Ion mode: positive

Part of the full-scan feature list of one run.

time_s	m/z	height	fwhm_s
111	293.042	3.9e3	2
111	603.264	4.6e3	1
111	218.974	4.5e3	7
111	202.013	4.3e3	50
111	351.164	4.7e3	2
111	321.111	4.6e3	3
112	467.573	4.5e3	2
112	346.033	3.4e4	2
112	542.067	2.7e4	2
112	355.039	2.4e4	2
112	327.060	2.3e4	2
112	630.084	1.9e4	2
112	136.061	1.7e4	2
112	653.112	1.6e4	2
112	334.519	9.6e3	2
112	278.071	8.6e3	1
112	338.048	7.8e3	2
112	388.009	7.3e3	2
112	668.027	6.6e3	2
112	263.354	6.5e3	2
112	397.015	6.2e3	2
112	347.042	3.8e3	2
113	112.050	2.8e4	2
113	330.059	5.0e3	3
113	691.061	4.6e3	3
113	236.999	4.0e3	4
113	354.030	2.5e4	2
113	556.005	8.6e3	2
113	518.054	6.1e3	2
113	335.055	6.1e3	2
113	324.059	4.5e3	2
113	363.035	4.2e3	2
113	669.105	2.0e4	2
113	153.040	1.8e4	2
113	550.117	7.4e3	2
113	294.538	4.9e3	2
114	479.580	1.5e4	2
114	310.175	9.7e3	6
114	454.181	5.0e3	3
114	707.053	4.6e3	3
114	738.369	4.5e3	2
114	487.577	4.2e3	3
114	499.053	4.0e3	2
114	716.393	4.2e3	2
114	453.066	8.5e3	3
114	263.071	8.2e3	4
114	210.052	5.4e3	3
114	487.041	4.4e3	3
114	119.071	2.9e4	2
114	572.138	2.3e4	2
114	120.879	2.0e4	1
114	131.049	1.9e4	2
114	204.035	1.5e4	3
114	188.068	1.3e4	3
114	333.990	1.3e4	3
114	302.001	1.2e4	3
114	263.068	8.2e3	3
114	388.083	6.7e3	2
114	286.570	6.1e3	3
114	467.077	5.6e3	2
114	654.104	5.1e3	3
114	564.153	4.2e3	2
115	93.070	2.0e4	3
115	77.038	1.8e4	3
115	267.029	1.8e4	2
115	247.128	1.6e4	2
115	204.032	1.5e4	2
115	534.192	1.1e4	2
115	117.057	8.9e3	3
115	391.093	8.8e3	2
115	245.058	6.8e3	3
115	272.021	4.1e3	3
115	439.601	5.8e3	2
115	107.049	4.2e3	3
115	307.063	1.3e4	2
115	439.593	5.9e3	3
115	285.079	4.1e3	2
116	153.041	1.5e4	2
116	279.096	1.0e4	2
116	306.051	1.0e4	2
116	573.143	9.3e3	3
116	589.140	6.5e3	2
116	462.102	5.4e3	2
116	298.114	2.2e4	2
116	440.089	6.1e3	2
116	244.165	4.1e3	3
116	459.064	3.8e3	2
117	440.967	4.9e3	2
118	240.102	1.9e4	3
118	262.083	9.3e3	2
118	412.246	6.6e3	3
118	250.093	2.8e4	2
118	342.165	1.5e4	2
118	263.593	2.0e4	2
118	177.952	7.0e3	3
118	236.999	4.2e3	5
119	263.596	1.7e4	2
119	328.140	6.1e3	3
119	305.085	3.3e4	2
119	310.129	1.5e4	3
119	298.042	6.5e3	16
119	465.704	6.3e3	2
119	272.933	5.6e3	5
119	282.119	8.3e3	1
119	509.220	5.0e3	3
119	137.045	4.2e3	2
120	203.033	5.0e3	24
120	239.966	4.3e3	2
120	364.877	1.6e4	2
120	79.018	5.7e3	9
121	88.952	2.4e4	2
121	198.940	1.7e4	2
121	318.879	1.1e4	1
121	273.955	1.1e4	16
121	88.021	1.0e4	1
121	188.917	9.8e3	1
121	231.907	9.6e3	3
121	77.037	9.0e3	2
121	100.112	8.9e3	1
121	375.214	5.4e3	1
121	192.941	4.4e3	3
121	255.942	1.2e4	5
121	185.023	8.2e3	70
121	558.275	4.1e3	2
122	257.975	5.7e3	4
122	272.936	5.7e3	4
122	326.145	1.1e4	2
122	126.990	5.0e3	10
122	427.225	7.3e3	2
123	348.102	8.1e3	2
123	290.945	6.6e3	88
123	236.995	4.2e3	2
123	472.238	1.7e4	2
123	247.128	1.1e4	3
124	311.124	1.7e4	2
124	273.058	5.2e3	2
124	202.013	4.9e3	10
124	137.044	4.3e3	2
125	272.933	6.0e3	5
125	395.905	5.7e3	2
125	360.201	5.5e3	2
125	79.018	5.0e3	32
126	481.580	4.1e3	3
127	258.064	2.1e4	2
127	195.121	9.9e3	2
127	138.541	6.9e3	2
127	129.537	6.9e3	2
127	233.077	6.8e3	2
127	150.049	6.7e3	2
127	276.075	5.5e3	2
127	242.100	1.6e4	2
127	299.089	4.5e3	2
128	180.087	1.1e4	2
128	350.085	5.8e3	2
128	290.159	5.6e3	2
128	239.966	5.6e3	8
128	312.129	4.9e3	2
128	218.974	4.8e3	21
129	201.123	6.5e3	2
129	456.244	5.2e3	3
129	247.128	2.9e4	2
130	202.013	5.2e3	92
130	126.990	4.9e3	20
130	176.554	4.5e3	48
131	255.942	1.1e4	4
131	236.999	4.7e3	8
131	139.017	9.7e3	126
131	368.205	4.4e3	2
132	255.945	1.2e4	3
132	118.122	6.4e3	21
132	154.990	5.4e3	134
132	408.885	5.3e3	2
132	201.044	6.3e3	2
133	273.951	7.7e3	3
133	297.171	2.6e4	3
133	446.260	4.3e3	2
133	334.160	4.0e3	2
134	257.979	5.3e3	2
134	365.212	2.1e4	2
134	236.999	4.4e3	2
134	585.288	3.9e3	2
135	257.975	6.0e3	3
135	507.474	5.0e3	2
135	485.360	4.4e3	3
135	507.271	7.5e3	2
135	272.933	6.6e3	12
135	507.074	5.1e3	2
135	167.548	4.9e3	77
136	206.048	9.0e3	2
136	391.228	7.2e3	2
136	270.191	6.7e3	3
136	229.152	5.6e3	3
136	236.070	5.7e3	4
136	236.999	4.4e3	2
136	129.978	4.3e3	23
137	553.949	5.0e3	2
137	142.976	2.5e4	24
137	523.684	1.2e4	2
137	273.955	8.1e3	12
137	524.087	5.9e3	2
137	654.099	3.8e3	2
137	523.885	9.6e3	2
137	523.485	8.8e3	2
137	654.349	5.4e3	2
137	500.923	5.2e3	2
137	157.083	4.1e3	3
138	70.012	5.6e3	84
138	255.945	1.2e4	8
138	262.133	9.0e3	3
138	231.907	5.9e3	9
138	298.096	1.7e4	5
138	239.149	1.1e4	3
138	136.061	6.4e3	6
138	277.103	3.9e3	2
138	546.297	1.5e4	2
138	544.058	1.3e4	2
138	546.506	1.0e4	3
138	543.807	1.0e4	3
138	571.063	9.2e3	2
138	546.103	8.9e3	3
138	570.807	7.9e3	2
138	546.701	6.9e3	2
138	725.069	6.0e3	2
138	682.619	5.5e3	3
138	553.543	4.4e3	2
139	230.138	5.7e3	5
139	760.739	3.8e3	3
139	551.559	1.3e4	2
139	551.310	8.6e3	2
139	734.739	5.9e3	2
139	393.972	5.3e3	2
139	524.957	5.1e3	2
139	594.810	4.6e3	4
139	453.579	4.2e3	2
139	561.048	3.9e3	2
139	394.231	4.4e3	2
140	346.222	1.4e4	2
140	267.016	1.3e4	3
140	601.331	9.4e3	3
140	276.181	9.2e3	2
140	615.122	6.7e3	3
140	131.523	6.6e3	2
140	615.326	6.2e3	2
140	560.508	4.5e3	2
140	614.924	4.3e3	2
140	111.009	3.9e3	40
140	243.184	3.1e4	2
140	229.152	8.6e3	3
140	227.078	2.8e4	2
140	142.065	2.3e4	2
140	130.064	2.2e4	2
140	243.044	1.3e4	2
140	306.038	1.2e4	2
140	447.131	1.0e4	2
140	160.076	9.2e3	2
140	586.294	7.6e3	3
140	586.548	6.4e3	3
140	91.054	6.1e3	2
140	341.013	6.0e3	2
140	631.559	5.9e3	3
140	302.079	4.7e3	3
140	586.044	4.7e3	2
140	549.273	4.5e3	2
141	622.074	2.8e4	2
141	289.049	2.3e4	2
141	498.067	2.0e4	3
141	497.861	1.4e4	2
141	178.134	1.4e4	2
141	498.267	1.4e4	3
141	622.827	1.2e4	3
141	631.817	8.2e3	1
141	505.652	6.8e3	3
141	372.999	6.7e3	2
141	442.989	6.3e3	3
141	505.455	5.9e3	3
141	829.092	5.3e3	2
141	505.854	5.1e3	3
141	443.241	4.7e3	2
141	273.071	4.2e3	2
141	498.462	6.5e3	3
141	474.752	4.6e3	2
141	590.312	1.6e4	3
141	416.250	1.2e4	2
141	523.477	5.0e3	2
141	480.240	3.8e3	4
142	590.062	1.1e4	2
142	654.341	8.4e3	2
142	567.096	7.5e3	2
142	472.451	6.0e3	2
142	523.676	5.8e3	2
142	590.808	5.1e3	2
142	512.469	5.0e3	2
142	523.874	4.9e3	2
142	472.251	4.9e3	2
142	574.480	4.5e3	2
142	472.656	4.3e3	2
142	708.361	1.2e4	2
142	566.894	1.0e4	3
142	640.085	9.9e3	2
142	708.110	8.9e3	2
142	566.692	7.4e3	2
142	639.835	7.3e3	2
142	512.276	6.6e3	2
142	368.128	6.3e3	2
142	324.135	6.3e3	2
142	567.291	5.6e3	2
142	654.092	5.5e3	2
142	512.071	5.5e3	2
142	574.278	3.9e3	3
142	386.630	2.0e4	2
142	734.300	1.9e4	2
142	239.969	5.6e3	2
142	405.601	4.1e3	3
143	475.254	1.5e4	2
143	475.502	1.2e4	2
143	441.330	1.0e4	2
143	221.169	9.2e3	2
143	577.261	9.2e3	2
143	484.741	6.0e3	2
143	484.991	4.8e3	3
143	169.045	4.4e3	87
143	475.507	1.4e4	3
143	633.333	1.2e4	3
143	718.040	8.6e3	2
143	658.836	6.7e3	5
143	114.090	4.8e3	3
143	682.043	1.7e4	2
143	532.780	1.4e4	3
143	532.532	1.3e4	2
143	533.028	9.0e3	3
143	272.936	6.9e3	3
143	709.703	5.2e3	3
143	507.519	4.9e3	3
143	521.276	4.8e3	3
143	521.522	4.7e3	2
144	507.270	3.8e3	3
144	692.043	1.7e4	2
144	118.122	6.5e3	6
144	528.771	5.1e3	3
144	564.791	6.2e3	2
144	565.044	5.9e3	2
144	493.011	4.1e3	3
144	529.023	3.9e3	2
145	590.303	1.7e4	2
145	590.053	1.3e4	2
145	590.799	5.7e3	3
145	500.518	4.2e3	3
145	786.394	3.9e3	2
145	132.101	6.6e3	2
145	231.904	5.1e3	2
145	390.184	4.9e3	2
145	622.317	4.1e3	4
146	255.942	1.2e4	4
146	378.630	1.1e4	2
146	718.306	9.8e3	2
146	339.161	6.6e3	2
146	547.619	6.2e3	3
146	558.287	5.3e3	2
146	676.336	5.2e3	2
146	558.035	4.3e3	3
146	257.979	5.3e3	2
146	487.259	4.4e3	2
146	487.510	4.2e3	3
146	608.062	4.1e3	3
146	283.175	2.2e4	2
146	306.160	8.5e3	2
146	533.866	8.0e3	3
146	533.666	5.0e3	2
146	667.337	4.8e3	2
146	321.131	3.8e3	2
147	534.064	5.2e3	2
147	236.999	4.8e3	5
147	666.826	4.5e3	2
147	155.154	1.1e4	2
147	218.974	4.5e3	6
147	368.127	3.1e4	2
147	324.138	3.0e4	2
147	316.210	6.1e3	2
147	307.111	4.6e3	2
148	112.977	1.3e4	243
148	231.907	5.6e3	6
148	126.994	4.6e3	3
149	301.117	5.7e3	3
149	547.949	5.6e3	2
149	458.551	6.5e3	2
149	160.042	2.2e4	2
149	431.105	2.0e4	2
149	314.547	1.9e4	2
149	296.573	1.1e4	2
149	384.772	1.1e4	2
149	477.560	6.6e3	2
149	333.088	4.4e3	2
149	628.083	3.9e3	2
150	779.855	1.5e4	3
150	174.021	1.4e4	3
150	507.592	6.8e3	2
150	426.135	5.6e3	2
150	545.796	4.0e3	2
150	760.882	3.0e4	3
150	771.869	1.1e4	2
